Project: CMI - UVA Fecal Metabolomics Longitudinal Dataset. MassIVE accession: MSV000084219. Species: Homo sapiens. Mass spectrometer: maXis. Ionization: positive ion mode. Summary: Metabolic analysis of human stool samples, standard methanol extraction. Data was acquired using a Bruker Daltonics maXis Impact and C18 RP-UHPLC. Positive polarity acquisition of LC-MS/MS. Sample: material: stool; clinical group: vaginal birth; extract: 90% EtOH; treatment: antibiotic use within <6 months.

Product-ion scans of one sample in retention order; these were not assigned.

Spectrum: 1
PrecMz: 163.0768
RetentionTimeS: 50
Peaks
77.0369=0.087
84.9601=0.811
95.0086=0.102
95.0474=0.090
102.9710=0.095
105.0337=1.000
116.9763=0.082
117.0559=0.090
124.9920=0.104
163.0736=0.622

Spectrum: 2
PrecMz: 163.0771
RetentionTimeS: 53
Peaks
75.0264=0.062
84.9598=0.901
86.9552=0.097
104.9650=0.055
105.0332=0.818
106.0357=0.057
121.0483=0.061
144.0714=0.081
146.0846=0.066
163.0778=1.000

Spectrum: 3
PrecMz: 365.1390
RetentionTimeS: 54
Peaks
84.0456=0.128
99.0486=0.122
106.0781=0.120
129.0285=0.120
142.0686=0.122
174.9906=0.122
201.0493=0.151
250.9296=0.125
270.9712=0.134
365.1419=1.000

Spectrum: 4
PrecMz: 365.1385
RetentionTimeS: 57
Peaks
112.9923=0.113
126.0615=0.146
128.0737=0.091
166.0870=0.091
217.0781=0.097
247.1046=0.093
283.1219=0.101
314.0770=0.085
339.2267=0.130
365.1418=1.000

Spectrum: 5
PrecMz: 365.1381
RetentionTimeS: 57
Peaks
121.0668=0.114
140.9636=0.060
147.0594=0.065
148.0867=0.076
243.0099=0.083
247.0895=0.069
264.0580=0.074
346.1868=0.065
363.1825=0.082
365.1352=1.000

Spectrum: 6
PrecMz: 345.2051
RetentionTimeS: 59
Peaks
105.0337=0.249
116.0720=0.040
120.0832=0.065
137.0708=0.058
161.0768=0.048
163.0768=0.592
164.0792=0.048
185.0931=0.040
209.0889=0.037
345.2048=1.000

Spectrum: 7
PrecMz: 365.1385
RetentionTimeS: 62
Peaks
105.0340=0.079
119.0737=0.071
126.0547=0.127
149.0725=0.072
169.9742=0.077
175.0251=0.068
195.0423=0.069
214.0613=0.071
289.0828=0.082
365.1372=1.000

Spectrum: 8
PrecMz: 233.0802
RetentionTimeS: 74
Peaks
84.9613=0.380
90.9526=0.188
125.9725=0.185
133.0306=0.185
143.9978=0.594
162.9690=0.391
163.0263=0.192
183.0232=0.250
210.9952=0.181
233.0813=1.000

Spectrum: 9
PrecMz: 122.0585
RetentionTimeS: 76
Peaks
80.0592=0.077
84.0213=0.097
84.9592=0.192
87.9369=0.083
88.0240=0.040
105.0723=0.097
109.0316=0.065
122.0572=1.000

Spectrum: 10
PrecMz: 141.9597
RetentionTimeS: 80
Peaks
84.9598=1.000
97.0666=0.164
97.9883=0.243
116.9743=0.157
118.9440=0.291
123.0761=0.127
124.0718=0.146
125.0252=0.149
131.9701=0.146
141.9628=0.168

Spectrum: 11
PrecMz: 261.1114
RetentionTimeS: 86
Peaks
86.0956=0.194
143.0355=0.217
145.0723=0.247
159.9677=0.247
190.9977=0.190
196.9318=0.186
201.1816=0.228
214.1462=0.468
242.1465=0.278
261.1095=1.000

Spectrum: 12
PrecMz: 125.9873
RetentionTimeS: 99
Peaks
80.9935=0.066
82.0664=0.051
84.9591=1.000
93.0208=0.080
106.9954=0.057
108.0473=0.073
109.0632=0.057
110.9756=0.069
113.0312=0.088
115.0264=0.051

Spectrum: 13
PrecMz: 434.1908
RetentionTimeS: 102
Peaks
86.0977=0.060
127.0887=0.108
131.9889=0.072
169.0994=0.152
201.0711=0.128
226.1567=0.070
244.0929=0.079
323.1554=0.060
337.0994=0.118
434.1926=1.000

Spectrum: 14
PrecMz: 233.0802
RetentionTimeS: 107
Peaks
84.9599=0.264
113.9636=0.094
143.9971=0.135
144.9598=0.090
160.0805=0.109
172.0293=0.102
196.0969=0.229
208.9792=0.117
214.1128=0.230
233.0800=1.000

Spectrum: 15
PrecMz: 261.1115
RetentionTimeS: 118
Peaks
118.9450=0.543
120.0817=0.522
126.9522=0.641
148.9891=0.478
201.0132=0.489
205.0404=0.533
214.1439=0.511
242.1456=1.000
244.1214=0.858
251.0453=0.511

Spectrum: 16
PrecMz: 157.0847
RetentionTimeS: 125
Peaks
92.0155=0.164
111.0827=0.082
116.0719=0.135
120.9800=0.082
129.1383=0.110
133.0376=0.171
138.0996=0.153
139.9622=0.153
149.0593=0.117
157.0854=1.000

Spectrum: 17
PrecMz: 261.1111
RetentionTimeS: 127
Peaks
86.0980=0.292
110.0714=0.169
114.0039=0.183
123.1163=0.130
143.1200=0.187
152.0738=0.187
153.0205=0.134
209.0433=0.141
242.1406=0.134
261.1107=1.000

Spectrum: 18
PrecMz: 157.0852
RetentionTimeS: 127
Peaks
84.0144=0.175
92.0124=0.136
97.0651=0.186
103.0149=0.146
106.0306=0.161
124.9715=0.150
131.9672=0.168
139.0732=0.286
142.9655=0.146
157.0815=1.000

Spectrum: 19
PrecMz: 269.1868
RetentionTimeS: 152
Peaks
109.0779=0.088
116.0704=0.111
123.0919=0.091
128.1099=0.106
135.0898=0.076
163.0867=0.102
179.1571=0.157
181.0986=0.063
199.1074=0.078
269.1878=1.000

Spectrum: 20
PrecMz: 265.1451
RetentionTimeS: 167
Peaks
81.0706=0.298
111.0457=0.266
116.0696=0.313
117.0697=0.263
145.1043=0.295
155.0850=0.281
159.1181=0.351
209.1263=0.269
231.1359=0.290
265.1480=1.000

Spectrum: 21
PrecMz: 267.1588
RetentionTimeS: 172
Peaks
115.0527=0.058
117.0673=0.046
128.0630=0.051
129.0680=0.066
131.0871=0.068
141.0696=0.051
187.0765=0.106
249.1128=0.322
250.1142=0.059
267.1586=1.000

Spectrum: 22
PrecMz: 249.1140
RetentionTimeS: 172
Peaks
115.0530=0.222
116.0616=0.152
122.0952=0.165
129.0665=0.148
157.0661=0.212
159.0813=0.223
165.0899=0.156
187.0798=0.145
203.0676=0.163
249.1156=1.000

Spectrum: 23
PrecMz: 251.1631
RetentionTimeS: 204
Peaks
95.0519=0.072
95.0873=0.090
103.0537=0.072
120.0823=0.403
126.0914=0.119
138.1346=0.069
166.0859=0.301
195.1400=0.107
235.1631=0.075
251.1636=1.000

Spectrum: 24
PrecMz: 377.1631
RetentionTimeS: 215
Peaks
105.0336=0.045
160.9926=0.097
179.0028=0.074
197.0135=0.090
197.0849=0.113
206.0897=0.053
215.0238=0.053
258.1031=1.000
259.1050=0.036
295.0874=0.041

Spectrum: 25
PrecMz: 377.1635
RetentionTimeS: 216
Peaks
105.0342=0.067
149.0611=0.054
160.9915=0.089
179.0029=0.199
197.0135=0.111
197.0850=0.086
206.0905=0.077
215.0226=0.109
258.1031=1.000
295.0888=0.051

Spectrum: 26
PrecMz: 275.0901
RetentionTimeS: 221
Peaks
99.0792=0.058
105.0401=0.077
107.0497=0.103
123.0440=0.059
126.1039=0.059
147.0851=0.102
250.1369=0.097
256.1177=0.073
267.1386=0.060
275.0905=1.000

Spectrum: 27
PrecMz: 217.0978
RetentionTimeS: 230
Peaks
81.0323=0.076
87.0837=0.096
97.0855=0.113
125.0979=0.106
131.0856=0.074
145.0375=0.097
147.0398=0.080
206.1123=0.085
209.0421=0.076
217.0999=1.000

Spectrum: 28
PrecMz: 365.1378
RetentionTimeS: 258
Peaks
93.0714=0.127
122.1015=0.143
135.0195=0.105
153.0340=0.165
195.0393=0.121
214.1888=0.103
251.1083=0.237
345.2635=0.108
363.1749=0.211
365.1355=1.000

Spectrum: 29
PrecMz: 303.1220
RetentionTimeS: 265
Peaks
107.0889=0.105
113.0637=0.089
137.0613=0.093
143.1701=0.093
145.0309=0.101
169.1263=0.148
179.0809=0.091
223.0178=0.086
261.0450=0.091
303.1185=1.000

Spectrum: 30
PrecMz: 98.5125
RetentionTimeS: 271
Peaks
77.9969=0.444
79.9405=0.370
87.0054=0.370
96.0103=1.000

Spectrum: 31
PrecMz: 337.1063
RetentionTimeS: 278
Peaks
95.0846=0.021
130.0623=0.017
152.0674=0.017
155.1085=0.017
195.1020=0.016
221.1168=0.025
278.1465=0.017
278.2217=0.019
335.2213=0.756
337.1069=1.000

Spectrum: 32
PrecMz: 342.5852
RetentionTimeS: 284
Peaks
77.0378=0.053
105.0343=1.000
106.0369=0.055
149.0611=0.610
150.0639=0.074
212.9856=0.050
239.0012=0.077
265.0169=0.074
283.0277=0.354
285.0276=0.058

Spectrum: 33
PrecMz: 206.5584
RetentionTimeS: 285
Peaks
77.0384=0.198
105.0337=1.000
106.0356=0.114
147.9870=0.067
150.1275=0.088
160.9928=0.101
179.0045=0.111
179.9679=0.057
180.0134=0.050
197.0144=0.256

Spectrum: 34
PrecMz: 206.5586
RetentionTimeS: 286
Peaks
77.0374=0.110
95.0476=0.057
105.0337=1.000
109.1024=0.076
150.1268=0.116
160.9914=0.148
163.0842=0.062
179.0040=0.124
197.0132=0.279
204.0583=0.113

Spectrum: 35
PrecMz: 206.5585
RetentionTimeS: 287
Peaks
94.0663=0.283
98.9739=0.151
99.0829=0.122
105.0339=1.000
150.1295=0.151
160.9894=0.355
161.9973=0.154
179.0012=0.315
182.9765=0.183
197.0155=0.326

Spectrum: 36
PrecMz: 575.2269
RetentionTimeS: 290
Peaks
149.0597=0.051
227.1302=0.096
261.1114=0.680
289.1420=0.055
337.1066=1.000
338.1055=0.096
365.1390=0.109
369.0244=0.062
413.2585=0.071
556.3647=0.058

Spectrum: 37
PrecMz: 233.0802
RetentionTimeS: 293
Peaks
93.0151=0.130
105.0351=0.263
105.0716=0.090
125.9848=0.093
165.1295=0.096
177.1032=0.093
181.1213=0.080
189.1728=0.119
231.0942=0.114
233.0791=1.000

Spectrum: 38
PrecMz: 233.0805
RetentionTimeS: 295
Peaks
131.0842=0.087
134.0938=0.102
148.0445=0.111
157.0941=0.144
184.0786=0.097
191.1007=0.104
203.0266=0.109
210.1244=0.121
218.0703=0.090
233.0816=1.000

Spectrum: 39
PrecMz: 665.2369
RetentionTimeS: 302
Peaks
89.0604=0.043
119.0864=0.029
149.0624=0.039
155.0989=0.043
337.1068=0.806
338.1122=0.123
351.1228=1.000
352.1284=0.202
353.1237=0.027
663.4168=0.033

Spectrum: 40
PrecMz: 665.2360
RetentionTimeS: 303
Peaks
80.0539=0.032
89.0604=0.094
133.0863=0.035
155.1012=0.035
166.0924=0.031
188.1065=0.038
337.1064=0.771
338.1126=0.183
351.1222=1.000
352.1252=0.192

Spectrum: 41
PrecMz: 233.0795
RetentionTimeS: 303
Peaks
97.0647=0.053
101.0254=0.225
105.0342=0.093
119.0349=0.063
131.0073=0.046
157.1037=0.057
160.9923=0.042
201.0651=0.051
207.1042=0.045
233.0816=1.000

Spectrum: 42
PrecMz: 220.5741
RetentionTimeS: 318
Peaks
81.0336=0.100
95.0485=0.052
105.0347=1.000
110.9545=0.057
150.9807=0.069
160.9987=0.093
179.0017=0.163
180.1115=0.076
197.0161=0.124
215.0254=0.227

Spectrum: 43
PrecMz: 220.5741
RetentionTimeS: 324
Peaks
77.0389=0.054
105.0330=1.000
106.0363=0.096
160.9930=0.225
163.0739=0.141
191.0178=0.076
194.9709=0.068
197.0157=0.075
215.0227=0.223
216.0282=0.089

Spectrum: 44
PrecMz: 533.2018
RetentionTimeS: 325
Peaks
105.0338=0.430
160.9921=0.101
163.0764=0.266
179.0028=0.093
197.0128=0.091
215.0230=0.060
301.1106=0.117
362.1289=1.000
363.1320=0.095
503.1401=0.108

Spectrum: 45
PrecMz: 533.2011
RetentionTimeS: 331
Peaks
105.0340=0.479
160.9919=0.106
163.0761=0.293
179.0032=0.132
197.0140=0.111
301.1107=0.229
362.1285=1.000
363.1330=0.111
399.1106=0.069
503.1369=0.138

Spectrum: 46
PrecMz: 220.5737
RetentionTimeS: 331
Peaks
78.0408=0.049
105.0341=1.000
106.0363=0.062
152.9789=0.046
160.9925=0.169
164.0813=0.085
179.0041=0.046
197.0139=0.174
209.0667=0.064
215.0230=0.135

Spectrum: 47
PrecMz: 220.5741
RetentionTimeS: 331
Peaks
77.0404=0.095
93.0692=0.054
105.0340=1.000
131.9784=0.054
154.9836=0.047
163.0750=0.092
179.0022=0.220
180.0059=0.048
197.0108=0.117
215.0261=0.232

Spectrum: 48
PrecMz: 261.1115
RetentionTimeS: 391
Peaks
95.0093=0.075
118.9442=0.063
119.0888=0.075
137.0966=0.061
145.1044=0.063
163.1615=0.063
203.1781=0.083
243.2198=0.076
245.2252=0.090
261.1150=1.000

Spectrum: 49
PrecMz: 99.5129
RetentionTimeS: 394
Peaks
78.9994=0.471
80.9736=0.206
97.0108=1.000

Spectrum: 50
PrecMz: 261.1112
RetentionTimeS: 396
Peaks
109.1017=0.156
126.9826=0.057
127.1056=0.062
135.1218=0.094
200.1376=0.049
215.0319=0.072
245.2399=0.084
261.1128=1.000

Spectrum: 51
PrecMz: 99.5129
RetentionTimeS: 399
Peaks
79.0009=0.220
80.0849=0.225
83.9987=0.170
88.0060=0.422
89.0030=0.197
97.0099=1.000
98.0054=0.234

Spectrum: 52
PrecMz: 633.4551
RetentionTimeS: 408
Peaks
89.0598=0.045
95.0882=0.065
133.0826=0.040
159.1180=0.051
261.1079=0.042
307.2631=0.070
329.1570=0.040
337.2082=0.036
631.4260=0.044
633.4580=1.000

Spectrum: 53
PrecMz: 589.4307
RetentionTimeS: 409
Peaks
133.0855=0.027
149.1340=0.044
160.0802=0.026
177.0928=0.028
261.1193=0.038
317.1732=0.028
365.1551=0.030
411.3663=0.035
575.5239=0.029
589.4274=1.000

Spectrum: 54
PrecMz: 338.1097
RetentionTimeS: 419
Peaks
137.1326=0.114
144.9839=0.092
153.0219=0.090
230.9351=0.116
237.1775=0.132
238.0738=0.090
239.0523=0.103
265.7097=0.090
267.0894=0.112
338.1076=1.000

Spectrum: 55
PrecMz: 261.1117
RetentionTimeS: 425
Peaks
81.0619=0.110
85.1001=0.123
95.0822=0.140
105.0708=0.103
127.1139=0.103
156.1033=0.126
191.9978=0.110
246.1384=0.120
254.9154=0.133
261.1115=1.000

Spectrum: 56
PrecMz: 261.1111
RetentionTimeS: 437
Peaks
97.1017=0.057
105.0661=0.070
148.9775=0.072
150.0695=0.065
163.9705=0.065
181.0415=0.065
191.0282=0.057
221.0459=0.072
233.8947=0.051
261.1124=1.000

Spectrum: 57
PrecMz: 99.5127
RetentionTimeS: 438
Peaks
76.0139=0.141
78.9998=0.335
79.9970=0.147
83.9958=0.097
88.0060=0.662
97.0111=1.000
98.0054=0.124

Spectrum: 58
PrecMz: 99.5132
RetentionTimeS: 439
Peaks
78.9969=0.085
88.0037=0.240
89.0031=0.300
97.0102=1.000
98.0067=0.323

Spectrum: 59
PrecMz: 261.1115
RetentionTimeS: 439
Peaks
83.0868=0.085
109.0645=0.130
121.1046=0.121
139.0708=0.124
147.0152=0.093
162.1423=0.110
169.0496=0.079
204.8663=0.076
237.9996=0.085
261.1113=1.000

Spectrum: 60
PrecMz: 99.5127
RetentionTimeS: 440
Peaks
79.9961=0.230
81.0686=0.108
83.9980=0.159
88.0037=0.508
97.0095=1.000
98.0084=0.427

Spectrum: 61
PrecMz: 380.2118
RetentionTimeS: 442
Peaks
140.9863=0.478
157.0168=0.379
185.0112=0.445
189.0061=0.569
199.0296=0.377
203.0221=0.588
205.0180=0.327
337.1705=0.497
339.1832=0.720
357.1962=1.000

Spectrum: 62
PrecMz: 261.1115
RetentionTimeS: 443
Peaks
83.0887=0.060
117.0669=0.085
128.0677=0.129
148.9599=0.101
162.9847=0.112
203.8734=0.121
228.9022=0.079
230.9035=0.096
257.0465=0.090
261.1101=1.000

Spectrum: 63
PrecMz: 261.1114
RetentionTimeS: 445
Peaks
95.0859=0.088
116.9732=0.055
145.9606=0.062
158.9613=0.104
203.0396=0.064
212.8827=0.084
233.8979=0.086
244.7852=0.070
257.8920=0.075
261.1140=1.000

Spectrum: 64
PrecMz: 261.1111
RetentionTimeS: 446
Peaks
117.9368=0.057
135.0838=0.071
146.0612=0.093
148.9130=0.085
151.0494=0.109
162.9675=0.109
201.1897=0.134
221.0824=0.063
228.9017=0.093
261.1115=1.000

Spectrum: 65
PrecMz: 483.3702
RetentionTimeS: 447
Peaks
83.0870=0.337
97.1016=0.248
109.0993=0.170
125.0965=0.239
133.0668=0.161
189.1141=0.287
239.2431=0.191
481.2403=0.173
481.3758=0.209
483.3679=1.000

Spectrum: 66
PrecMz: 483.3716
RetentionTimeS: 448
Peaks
81.0733=0.147
83.0508=0.147
117.0691=0.193
125.0961=0.154
141.0895=0.154
167.1116=0.162
171.1049=0.158
246.8864=0.158
481.3733=0.290
483.3675=1.000

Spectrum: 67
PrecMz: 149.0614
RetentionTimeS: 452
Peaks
81.0312=0.084
91.0534=0.180
105.0340=0.108
116.9735=0.226
118.9654=0.091
121.0670=0.096
126.9715=0.062
128.9652=0.070
146.0694=0.115
149.0618=1.000

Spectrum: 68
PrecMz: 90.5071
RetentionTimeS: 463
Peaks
76.5127=0.287
85.0234=0.279
88.0026=1.000
89.0001=0.287

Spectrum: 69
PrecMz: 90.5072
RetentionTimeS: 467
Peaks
88.0041=1.000

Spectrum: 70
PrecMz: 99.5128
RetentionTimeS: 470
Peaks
78.9997=0.172
88.0045=0.367
89.0015=0.085
97.0099=1.000
98.0051=0.089

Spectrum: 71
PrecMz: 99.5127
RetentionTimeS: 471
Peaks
76.9335=0.095
83.9979=0.136
84.9937=0.115
86.9410=0.102
88.0045=1.000
89.0018=0.491
96.0137=0.142
97.0103=0.932
98.0080=0.691

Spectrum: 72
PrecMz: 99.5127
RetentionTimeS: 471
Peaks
79.9979=0.110
83.9973=0.063
88.0044=0.363
91.9902=0.068
93.0069=0.072
97.0100=1.000
97.9523=0.057
98.0069=0.265

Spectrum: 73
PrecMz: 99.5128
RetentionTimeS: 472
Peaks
79.9958=0.140
83.9987=0.102
88.0041=0.526
94.9425=0.091
97.0092=1.000
98.0079=0.284

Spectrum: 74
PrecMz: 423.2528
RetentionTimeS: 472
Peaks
121.1036=0.346
135.1154=0.373
173.0150=0.319
174.9923=0.597
184.9906=0.305
359.2092=0.685
377.2231=0.464
379.2182=0.312
395.2308=1.000
397.2274=0.407

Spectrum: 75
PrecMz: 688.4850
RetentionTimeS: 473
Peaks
81.0317=1.000
117.0911=0.251
123.0434=0.271
157.1206=0.163
186.1318=0.181
233.1762=0.186
389.2523=0.475
447.2936=0.490
505.3435=0.369
679.4594=0.193

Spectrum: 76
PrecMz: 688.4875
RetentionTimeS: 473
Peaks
87.0450=0.490
99.0795=0.389
117.0910=0.555
157.1044=1.000
175.1324=0.721
186.1213=0.630
389.2464=0.358
447.2905=0.532
563.3805=0.487
679.4483=0.419

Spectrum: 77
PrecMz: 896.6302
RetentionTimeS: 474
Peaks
264.2700=0.095
282.2826=0.271
283.2848=0.051
300.2906=0.092
536.5162=0.051
554.5128=0.234
555.5183=0.152
572.5253=1.000
573.5302=0.391
574.5413=0.056

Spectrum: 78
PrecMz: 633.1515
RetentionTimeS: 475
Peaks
285.0131=0.079
298.0853=0.077
299.0723=0.128
355.0756=0.106
357.0761=0.155
371.1008=0.086
373.0987=0.197
374.1077=0.099
631.3456=0.065
633.1484=1.000

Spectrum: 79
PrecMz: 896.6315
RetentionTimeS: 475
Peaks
145.0520=0.073
193.1255=0.067
264.2682=0.193
282.2803=0.317
300.2912=0.112
536.5056=0.081
554.5118=0.245
572.5245=1.000
573.5302=0.191
574.5401=0.110

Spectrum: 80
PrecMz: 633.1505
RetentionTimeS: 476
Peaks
161.1368=0.074
210.0052=0.078
211.0100=0.076
223.0585=0.097
225.0440=0.130
301.0608=0.084
357.0613=0.079
373.1080=0.125
374.1034=0.100
633.1512=1.000

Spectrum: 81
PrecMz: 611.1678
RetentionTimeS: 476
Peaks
167.0558=0.227
225.0426=0.637
285.0109=0.427
299.0629=0.282
355.0690=1.000
356.0737=0.374
371.0966=0.618
372.1081=0.387
445.1232=0.263
609.3597=0.469

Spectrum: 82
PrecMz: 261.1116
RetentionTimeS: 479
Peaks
81.0512=0.121
115.9644=0.302
178.9134=0.048
183.0943=0.157
192.8729=0.137
218.8721=0.052
219.1029=0.218
223.0268=0.097
239.8846=0.065
261.1088=1.000

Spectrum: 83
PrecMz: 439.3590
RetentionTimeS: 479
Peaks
121.1006=0.121
129.0726=0.091
131.0920=0.091
137.1303=0.114
149.0972=0.097
163.1129=0.112
288.2423=0.111
365.1779=0.091
422.3413=0.104
439.3566=1.000

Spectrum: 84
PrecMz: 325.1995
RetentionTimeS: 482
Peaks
115.9609=0.114
123.0408=0.113
233.9036=0.076
243.8866=0.140
251.9306=0.067
261.8959=0.130
262.8874=0.090
281.8988=0.209
323.1514=0.073
325.1990=1.000

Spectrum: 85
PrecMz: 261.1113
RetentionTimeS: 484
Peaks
77.0037=0.164
115.9670=0.232
128.9828=0.198
174.9036=0.174
194.1741=0.169
220.8697=0.295
228.8936=0.159
232.8672=0.198
239.8281=0.222
261.1110=1.000

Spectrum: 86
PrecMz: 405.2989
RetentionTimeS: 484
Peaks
111.0420=0.077
117.0717=0.075
119.0870=0.073
123.0429=0.077
123.0789=0.101
133.1005=0.077
163.0798=0.073
233.9043=0.084
303.7935=0.077
405.3006=1.000

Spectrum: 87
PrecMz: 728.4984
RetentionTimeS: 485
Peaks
213.1128=0.029
239.1253=0.026
244.1715=0.049
246.9906=0.024
389.2469=0.028
447.2948=0.042
564.3737=0.033
621.4478=0.028
726.5769=0.029
728.4976=1.000

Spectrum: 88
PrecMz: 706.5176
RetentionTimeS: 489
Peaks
87.0436=0.574
99.0807=0.594
101.0933=0.538
115.0763=0.970
117.0911=0.853
123.0396=0.594
137.1072=0.685
175.1344=1.000
337.1088=0.797
367.2690=0.447

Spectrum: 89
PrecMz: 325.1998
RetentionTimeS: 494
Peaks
111.1231=0.093
117.9612=0.123
192.8767=0.118
215.0233=0.070
228.8931=0.226
240.8789=0.082
261.8987=0.165
263.8927=0.232
279.9133=0.173
325.2004=1.000

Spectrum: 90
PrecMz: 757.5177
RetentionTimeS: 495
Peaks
101.0960=0.025
175.1357=0.034
387.2349=0.023
389.2530=0.029
447.2971=0.030
505.3296=0.041
621.4207=0.027
677.4362=0.024
680.4559=0.029
757.5200=1.000

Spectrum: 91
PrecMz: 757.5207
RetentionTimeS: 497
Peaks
81.0324=0.023
157.0959=0.027
186.1283=0.022
206.1389=0.032
215.1466=0.023
331.2082=0.019
365.1335=0.024
505.3426=0.020
737.5032=0.019
757.5179=1.000

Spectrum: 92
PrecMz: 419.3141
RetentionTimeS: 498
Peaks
82.0768=0.042
97.0313=0.056
98.9847=0.050
149.0222=0.033
149.0623=0.050
191.0719=0.035
261.1130=0.035
271.2456=0.032
331.2682=0.164
419.3151=1.000

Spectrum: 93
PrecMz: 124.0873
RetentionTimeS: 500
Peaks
116.9772=0.095
124.0883=1.000

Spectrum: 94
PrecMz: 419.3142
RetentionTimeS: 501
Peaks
99.0461=0.112
105.0306=0.140
123.0436=0.124
176.1520=0.112
327.2695=0.117
331.2659=0.401
387.1543=0.102
389.1511=0.107
392.3643=0.107
419.3144=1.000

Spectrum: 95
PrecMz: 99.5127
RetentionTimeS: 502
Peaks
79.0013=0.293
79.9942=0.050
88.0053=0.910
89.0002=0.095
92.0053=0.180
97.0092=1.000
98.0043=0.365

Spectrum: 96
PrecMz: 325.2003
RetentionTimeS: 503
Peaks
115.9674=0.071
116.9754=0.079
123.0386=0.063
171.9773=0.077
238.8849=0.062
246.9073=0.095
261.8967=0.069
263.8907=0.131
287.2102=0.076
325.2007=1.000

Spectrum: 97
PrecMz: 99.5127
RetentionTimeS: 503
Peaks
78.9984=0.096
79.9975=0.051
82.0660=0.044
84.9433=0.022
87.9541=0.047
88.0062=0.719
89.0024=0.121
92.9486=0.033
97.0103=1.000
98.0093=0.252

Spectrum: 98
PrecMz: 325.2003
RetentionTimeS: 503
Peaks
121.1028=0.146
139.9857=0.115
192.8773=0.149
233.8952=0.120
243.8914=0.171
244.8945=0.107
259.9008=0.120
261.9019=0.259
279.9045=0.301
325.2012=1.000

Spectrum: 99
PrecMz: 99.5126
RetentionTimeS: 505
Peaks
78.9955=0.155
88.0041=1.000
89.0020=0.422
94.9420=0.159
97.0090=1.000
98.0071=0.311

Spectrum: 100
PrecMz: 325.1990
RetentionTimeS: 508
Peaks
210.8865=0.094
213.8864=0.079
233.9001=0.144
261.8925=0.290
262.8995=0.103
263.8918=0.103
279.9050=0.312
281.9022=0.131
323.1537=0.083
325.2032=1.000
